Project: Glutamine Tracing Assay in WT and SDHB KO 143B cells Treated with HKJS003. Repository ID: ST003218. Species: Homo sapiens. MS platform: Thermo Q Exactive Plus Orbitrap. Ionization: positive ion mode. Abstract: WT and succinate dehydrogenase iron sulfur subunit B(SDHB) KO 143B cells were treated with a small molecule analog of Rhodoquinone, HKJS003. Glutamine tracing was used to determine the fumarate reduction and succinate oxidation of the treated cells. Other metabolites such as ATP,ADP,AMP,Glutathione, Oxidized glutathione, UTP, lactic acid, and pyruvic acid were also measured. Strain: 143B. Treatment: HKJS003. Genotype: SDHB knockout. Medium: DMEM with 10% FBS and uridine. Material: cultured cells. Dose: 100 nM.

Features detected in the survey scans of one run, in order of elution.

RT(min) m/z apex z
9.20 189.080 3.2e5 -
9.20 251.127 2.8e5 -
9.20 255.147 1.3e5 -
9.20 127.052 1.2e5 -
9.20 324.059 1.0e5 -
9.20 99.058 7.5e4 -
9.20 129.068 5.8e4 -
9.20 684.203 4.6e4 -
9.20 103.087 4.4e4 -
9.20 81.070 4.0e4 -
9.22 325.056 2.4e5 -
9.22 256.144 1.9e5 -
9.22 260.053 1.5e5 -
9.22 616.152 1.4e5 -
9.22 757.089 1.1e5 -
9.22 438.379 7.6e4 -
9.22 399.250 6.7e4 -
9.22 94.046 6.5e4 -
9.22 615.155 5.8e4 -
9.22 145.069 5.2e4 -
9.22 82.066 5.1e4 -
9.22 100.022 5.0e4 -
9.24 194.085 1.3e5 -
9.24 246.110 7.1e4 -
9.24 112.051 7.1e4 -
9.24 214.099 5.8e4 -
9.24 209.033 3.9e4 -
9.27 283.130 8.3e4 -
9.27 340.028 8.0e4 -
9.27 633.075 7.8e4 -
9.27 414.038 7.6e4 -
9.27 145.081 6.8e4 -
9.27 163.054 6.0e4 -
9.27 167.107 4.5e4 -
9.27 426.991 4.1e4 -
9.27 120.091 4.1e4 -
9.29 214.969 1.8e5 -
9.29 376.053 1.5e5 -
9.29 261.078 8.1e4 -
9.29 82.014 4.7e4 -
